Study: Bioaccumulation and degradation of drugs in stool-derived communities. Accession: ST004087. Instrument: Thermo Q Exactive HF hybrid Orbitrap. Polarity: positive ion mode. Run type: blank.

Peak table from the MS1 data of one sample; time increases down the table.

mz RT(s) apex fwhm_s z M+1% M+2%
208.1083 111 5.4e4 4 - - -
112.0508 111 5.0e4 4 - - -
330.9308 111 4.6e4 6 - - -
175.1190 111 5.2e5 25 - - -
60.0580 111 4.9e5 5 - - -
124.1134 111 8.5e4 8 - - -
213.2146 111 6.6e4 14 - - -
246.2427 111 6.1e4 3 - - -
153.0658 111 5.1e4 4 - - -
191.1289 111 3.9e4 2 - - -
478.8229 112 1.5e5 15 - - -
197.0009 112 7.4e4 4 - - -
157.0972 112 6.3e4 8 - - -
138.0550 112 6.2e4 2 - - -
327.8816 112 6.0e4 4 - - -
275.2776 112 5.3e4 4 - - -
271.1669 112 4.7e4 2 - - -
111.0919 112 8.4e5 25 - - -
88.0761 112 7.2e5 17 - - -
245.1287 112 1.0e5 11 - - -
102.0665 112 5.3e4 4 - - -
178.0355 112 4.8e4 2 - - -
258.0059 112 4.5e4 2 - - -
148.0870 112 3.9e4 2 - - -
97.0764 113 3.2e5 18 - - -
197.1673 113 7.4e4 5 - - -
196.2180 113 6.4e4 3 - - -
205.0860 113 5.8e4 6 - - -
219.1574 113 5.5e4 2 - - -
147.1129 113 4.1e5 27 - - -
193.1085 113 3.6e5 10 - - -
116.1072 113 3.5e5 19 - - -
98.0968 113 2.5e5 13 - - -
182.9950 113 1.4e5 8 - - -
214.1096 113 1.3e5 5 - - -
196.1802 113 1.2e5 5 - - -
132.1079 113 8.4e4 3 - - -
385.3508 113 6.6e4 5 - - -
99.0920 113 6.0e4 20 - - -
214.0332 114 1.5e5 10 - - -
146.0601 114 7.7e4 18 - - -
196.0170 114 5.3e4 6 - - -
112.1124 114 5.1e4 5 - - -
196.1843 114 5.0e4 3 - - -
125.0843 114 1.6e5 11 - - -
110.0716 114 1.6e5 24 - - -
183.9848 114 1.1e5 7 - - -
721.5066 114 1.0e5 15 - - -
155.1180 114 9.5e4 14 - - -
595.5883 114 7.8e4 7 - - -
181.0144 114 6.1e4 4 - - -
242.2226 114 5.4e4 2 - - -
252.2072 114 5.1e4 2 - - -
136.0870 114 4.8e4 4 - - -
214.0802 114 2.6e5 10 - - -
77.0394 114 1.7e5 3 - - -
182.9755 114 1.2e5 5 - - -
247.0377 114 9.8e4 18 - - -
623.6202 114 6.8e4 6 - - -
132.1297 114 6.4e4 5 - - -
199.0005 114 5.8e4 2 - - -
198.1492 114 5.5e4 6 - - -
198.2363 114 5.4e4 5 - - -
277.1914 114 4.9e4 4 - - -
101.1158 114 4.0e4 4 - - -
87.0921 115 1.1e5 20 - - -
141.0659 115 9.8e4 9 - - -
159.1492 115 6.1e4 22 - - -
372.9781 115 6.1e4 15 - - -
228.0690 115 4.4e4 3 - - -
66.1159 115 8.6e5 2 - - -
84.1263 115 4.3e5 2 - - -
143.1853 115 2.7e5 3 - - -
86.1296 115 1.7e5 3 - - -
132.1077 115 8.9e4 7 - - -
214.0705 115 8.4e4 2 - - -
85.3532 115 7.3e4 2 - - -
156.0511 115 5.8e4 2 - - -
276.8966 115 3.9e4 4 - - -
232.9968 116 3.6e5 2 - - -
171.0279 116 2.5e5 2 - - -
110.5220 116 1.8e5 4 - - -
184.1081 116 9.8e4 15 - - -
139.9986 116 8.7e4 7 - - -
183.1129 116 6.2e4 11 - - -
319.8885 116 5.4e4 18 - - -
310.8549 116 4.3e4 4 - - -
76.0762 116 3.5e5 2 - - -
222.9681 116 1.1e5 2 - - -
277.8603 116 8.6e4 23 - - -
69.1378 116 8.5e4 4 - - -
183.9815 116 7.4e4 5 - - -
332.9217 116 7.3e4 2 - - -
112.0871 116 6.9e4 14 - - -
316.8914 116 6.8e4 25 - - -
132.0956 116 6.8e4 3 - - -
132.0739 116 6.6e4 18 - - -
198.1602 116 6.5e4 5 - - -
168.1231 116 4.7e4 18 - - -
230.2479 116 4.2e4 5 - - -
178.0865 116 3.6e4 4 - - -
137.1074 116 5.8e4 4 - - -
98.9845 116 5.6e4 3 - - -
151.0867 116 5.2e4 8 - - -
153.0909 116 3.6e4 2 - - -
442.4002 117 1.4e5 9 - - -
124.0928 117 9.7e4 3 - - -
153.1022 117 7.7e4 7 - - -
722.5098 117 6.6e4 7 - - -
90.0570 117 6.0e4 2 - - -
124.0964 117 5.0e4 5 - - -
160.9728 117 4.3e4 5 - - -
60.0580 117 8.2e5 7 - - -
254.2228 117 2.8e5 10 - - -
179.0353 117 1.6e5 3 - - -
214.0740 117 9.1e4 7 - - -
184.1445 117 6.9e4 8 - - -
142.0040 117 6.5e4 3 - - -
171.1128 117 4.9e4 10 - - -
154.1227 117 4.9e4 5 - - -
177.9798 117 4.5e4 3 - - -
182.9948 118 1.1e5 7 - - -
200.0118 118 9.3e4 9 - - -
295.8707 118 9.0e4 12 - - -
165.1024 118 4.9e4 2 - - -
505.7847 118 4.8e4 2 - - -
217.0384 118 4.8e4 2 - - -
208.1082 118 3.7e4 3 - - -
181.0334 118 5.4e4 5 - - -
134.0449 118 4.8e4 11 - - -
191.0815 118 3.6e4 5 - - -
272.1428 119 7.9e4 9 - - -
174.9570 119 4.3e4 5 - - -
239.1489 119 5.2e4 10 - - -
255.2260 119 4.9e4 4 - - -
84.0642 119 4.5e4 8 - - -
90.0917 119 4.5e5 4 - - -
196.1803 119 1.3e5 11 - - -
215.9799 119 8.8e4 15 - - -
196.1215 119 6.7e4 3 - - -
196.1870 119 6.3e4 14 - - -
433.8189 119 4.9e4 4 - - -
208.1909 119 4.4e4 5 - - -
214.1004 120 2.2e5 5 - - -
77.0395 120 1.9e5 3 - - -
73.0765 120 1.7e5 12 - - -
376.2118 120 1.5e5 2 - - -
214.1475 120 1.4e5 11 - - -
340.1550 120 1.4e5 2 - - -
341.9237 120 7.8e4 13 - - -
183.0306 120 6.6e4 14 - - -
128.0820 120 6.5e4 30 - - -
184.9898 120 6.1e4 13 - - -
167.1544 120 5.7e4 5 - - -
197.1675 120 5.4e4 5 - - -
184.1333 120 5.2e4 20 - - -
95.9738 120 4.8e4 5 - - -
251.1502 120 4.3e4 2 - - -
232.0267 120 4.0e4 3 - - -
149.1172 120 3.5e4 8 - - -
196.1592 120 1.3e5 36 - - -
135.1289 120 1.3e5 2 - - -
185.1649 120 1.2e5 4 - - -
131.1180 120 7.6e4 27 - - -
167.0816 120 7.4e4 21 - - -
156.1132 120 6.3e4 4 - - -
156.1019 120 5.6e4 16 - - -
117.1388 120 5.5e4 7 - - -
183.1128 120 5.5e4 27 - - -
100.0396 120 5.5e4 12 - - -
208.1276 120 5.2e4 3 - - -
244.1910 120 4.8e4 5 - - -
212.1032 120 4.0e4 6 - - -
206.0668 120 3.9e4 4 - - -
104.0709 121 5.6e5 48 - - -
191.1285 121 5.9e4 8 - - -
339.3451 121 5.4e4 9 - - -
102.0664 121 5.1e4 8 - - -
96.9722 121 3.6e4 4 - - -
245.1858 121 3.1e4 2 - - -
134.1176 121 1.7e5 4 - - -
81.0452 121 7.0e4 22 - - -
386.8739 121 6.0e4 16 - - -
170.1289 121 5.2e4 4 - - -
183.1492 121 5.0e4 12 - - -
663.4533 121 4.2e4 5 - - -
433.3307 121 3.9e4 3 - - -
198.2363 121 3.9e4 8 - - -
171.0765 121 6.3e4 13 - - -
397.7928 121 6.0e4 13 - - -
361.9074 121 5.2e4 9 - - -
174.0551 121 4.0e4 6 - - -
180.1020 121 3.8e4 4 - - -
182.9926 122 7.9e4 6 - - -
216.1384 122 6.6e4 34 - - -
153.1022 122 5.5e4 15 - - -
303.9040 122 5.4e4 7 - - -
380.8865 122 5.2e4 9 - - -
309.2272 122 4.6e4 6 - - -
228.0074 122 4.1e4 7 - - -
130.0976 122 1.0e5 21 - - -
140.1551 122 5.4e4 2 - - -
138.0550 122 5.1e4 11 - - -
221.1384 122 4.2e4 2 - - -
108.0810 122 4.0e4 6 - - -
85.0765 123 6.5e4 8 - - -
288.8917 123 6.0e4 9 - - -
144.1131 123 5.6e4 8 - - -
235.1540 123 5.6e4 7 - - -
432.2380 123 5.4e4 8 - - -
255.2260 123 5.3e4 9 - - -
158.0965 123 4.8e4 8 - - -
214.1017 123 2.0e5 3 - - -
77.0395 123 1.7e5 7 - - -
214.0702 123 8.3e4 9 - - -
332.8604 123 7.4e4 11 - - -
152.0473 123 7.2e4 17 - - -
595.5878 123 5.9e4 6 - - -
722.5097 123 5.0e4 2 - - -
148.1122 123 4.8e4 4 - - -
252.2071 123 3.6e4 2 - - -
208.1276 124 3.6e4 4 - - -
101.0712 124 8.7e5 7 - - -
168.0655 124 1.8e5 5 - - -
395.7956 124 6.6e4 15 - - -
98.9845 124 4.8e4 5 - - -
118.0687 124 4.5e4 13 - - -
212.1488 124 4.2e4 4 - - -
103.0617 124 8.4e4 3 - - -
156.1133 124 6.3e4 6 - - -
188.1284 124 4.8e4 6 - - -
151.0866 124 4.4e4 2 - - -
140.1070 124 4.3e4 10 - - -
172.0970 124 4.1e4 6 - - -
240.2069 124 3.5e4 5 - - -
180.0220 124 3.3e4 3 - - -
179.0353 125 6.5e4 8 - - -
168.9196 125 6.1e4 10 - - -
282.9105 125 5.8e4 11 - - -
170.1288 125 5.6e4 5 - - -
371.8502 125 4.0e4 4 - - -
171.1380 125 3.8e4 6 - - -
142.0975 126 7.1e4 6 - - -
195.1128 126 5.5e4 6 - - -
443.4038 126 4.0e4 5 - - -
114.1279 126 3.5e4 5 - - -
170.1541 126 3.2e4 5 - - -
214.0313 126 1.2e5 6 - - -
152.0819 126 4.4e4 4 - - -
158.9852 126 4.2e4 9 - - -
165.1022 126 3.3e4 3 - - -
173.1285 126 5.9e4 31 - - -
139.9982 126 5.6e4 4 - - -
286.2491 126 3.8e4 8 - - -
112.0508 127 8.3e4 19 - - -
196.0807 127 6.8e4 2 - - -
157.1336 127 6.7e4 12 - - -
208.1082 127 4.6e4 17 - - -
197.0008 127 3.8e4 3 - - -
256.2383 127 3.5e4 3 - - -
60.0580 127 7.0e5 11 - - -
235.1189 127 3.3e5 3 1 13 -
196.1786 127 1.3e5 16 - - -
272.1428 127 1.1e5 7 - - -
183.9817 127 4.4e4 5 - - -
347.8456 127 3.7e4 6 - - -
167.1543 127 3.4e4 3 - - -
117.1137 128 9.6e4 5 - - -
722.5099 128 5.6e4 7 - - -
252.2071 128 5.4e4 7 - - -
196.0970 128 2.9e4 4 - - -
117.1470 128 6.0e4 7 - - -
148.0393 128 2.9e4 2 - - -
132.1308 128 6.6e4 5 - - -
153.0907 128 5.2e4 11 - - -
182.9754 128 4.9e4 3 - - -
228.1343 128 3.9e4 4 - - -
185.1285 128 3.4e4 2 - - -
213.1234 129 5.4e4 43 - - -
193.9592 129 5.4e4 6 - - -
536.1654 129 4.6e4 26 - - -
209.0921 129 4.3e4 4 - - -
199.1442 129 3.6e4 2 - - -
194.1176 129 6.5e4 18 - - -
322.8834 129 5.1e4 10 - - -
181.1336 129 4.5e4 15 - - -
131.0816 129 4.2e4 4 - - -
235.1693 129 3.8e4 5 - - -
214.1445 130 1.2e5 5 - - -
116.0821 130 7.6e4 25 - - -
332.8931 130 5.1e4 11 - - -
60.0456 130 4.9e4 2 - - -
205.0974 130 4.8e4 5 - - -
210.1966 130 4.6e4 8 - - -
126.0663 130 3.8e4 3 - - -
163.0955 130 3.0e4 4 - - -
76.0762 130 8.9e4 4 - - -
214.1088 130 8.3e4 3 - - -
345.8476 130 8.3e4 23 - - -
196.2218 130 6.9e4 5 - - -
215.1180 130 5.0e4 10 - - -
171.1128 130 4.9e4 5 - - -
261.9174 130 4.9e4 5 - - -
151.0618 130 4.2e4 4 - - -
170.0272 130 3.9e4 4 - - -
151.0867 130 3.6e4 4 - - -
139.9987 130 3.0e4 2 - - -
193.9302 131 6.9e4 5 - - -
138.0663 131 6.2e4 20 - - -
280.1625 131 6.0e4 26 - - -
177.1485 131 5.2e4 7 - - -
231.1221 131 4.6e4 4 - - -
161.1174 131 4.4e4 4 - - -
165.1370 131 4.2e4 14 - - -
155.1067 131 4.2e4 5 - - -
159.1573 131 3.6e4 4 - - -
142.9965 131 3.5e4 4 - - -
163.1713 131 3.4e4 8 - - -
354.7689 131 3.2e4 3 - - -
186.1126 131 2.8e4 2 - - -
214.1013 131 2.2e5 5 - - -
433.3312 131 3.8e4 3 - - -
134.1088 131 3.8e4 2 - - -
169.0609 131 3.6e4 2 - - -
236.0733 131 3.2e4 3 - - -
131.9299 131 1.6e5 15 - - -
199.9173 131 5.8e4 7 - - -
212.1031 131 4.7e4 20 - - -
663.4530 131 3.5e4 4 - - -
251.1277 131 2.9e4 8 - - -
165.1024 131 2.7e4 5 - - -
150.1125 132 1.5e5 15 - - -
214.1054 132 8.0e4 5 - - -
312.8535 132 6.0e4 6 - - -
173.9599 132 5.7e4 13 - - -
117.1388 132 5.1e4 5 - - -
335.8188 132 5.0e4 6 - - -
317.8896 132 4.9e4 7 - - -
183.1493 132 4.5e4 22 - - -
144.0809 132 3.3e4 4 - - -
174.9533 132 4.0e5 17 - - -
308.8577 132 2.3e5 3 - - -
310.8550 132 1.5e5 6 - - -
77.0395 132 1.4e5 6 - - -
197.1675 132 7.2e4 14 - - -
198.1954 132 6.0e4 4 - - -
339.8563 132 5.9e4 4 - - -
388.3422 132 5.6e4 10 - - -
75.0558 132 5.5e4 18 - - -
74.0958 132 4.7e4 3 - - -
149.1171 132 4.2e4 2 - - -
214.1172 132 3.7e4 4 - - -
133.0609 132 3.6e4 5 - - -
146.1177 132 3.6e4 3 - - -
168.1383 132 3.1e4 4 - - -
129.0408 133 1.9e5 2 - - -
91.0546 133 1.4e5 18 - - -
298.8293 133 8.8e4 5 - - -
251.8888 133 7.2e4 6 - - -
195.9935 133 6.8e4 25 - - -
190.9669 133 6.7e4 30 - - -
356.7878 133 6.1e4 3 - - -
235.1539 133 5.6e4 7 - - -
309.2273 133 4.3e4 5 - - -
208.1274 133 4.2e4 11 - - -
256.1756 133 3.4e4 3 - - -
194.0812 133 9.3e4 7 - - -
206.8207 133 5.3e4 3 - - -
230.9152 133 5.0e4 2 - - -
127.0584 133 4.4e4 6 - - -
274.1072 133 4.3e4 2 - - -
124.0758 133 4.1e4 5 - - -
134.0449 133 4.0e4 5 - - -
152.0818 133 3.9e4 6 - - -
100.0760 133 9.4e5 7 - - -
180.1019 133 7.2e5 2 1 9 -
86.0605 133 5.7e5 46 - - -
186.9300 133 2.0e5 3 - - -
198.1768 133 1.9e5 21 - - -
351.8325 133 1.5e5 3 - - -
132.0961 133 1.0e5 12 - - -
263.0246 133 9.4e4 4 - - -
191.8855 133 8.6e4 4 - - -
314.8006 133 5.6e4 2 - - -
227.1390 133 5.6e4 29 - - -
205.8625 133 5.4e4 2 - - -
196.9099 133 5.3e4 2 - - -
220.9773 133 5.3e4 3 - - -
212.0917 133 4.8e4 3 - - -
324.7797 133 4.7e4 2 - - -
171.0765 133 4.7e4 10 - - -
385.3509 133 4.7e4 5 - - -
167.1543 133 4.3e4 15 - - -
142.0500 133 4.3e4 5 - - -
85.0400 133 4.0e4 2 - - -
452.6496 133 3.9e4 2 - - -
82.0656 133 3.7e4 2 - - -
173.9565 133 3.2e4 3 - - -
184.9330 134 2.8e5 3 - - -
353.8295 134 1.9e5 3 - - -
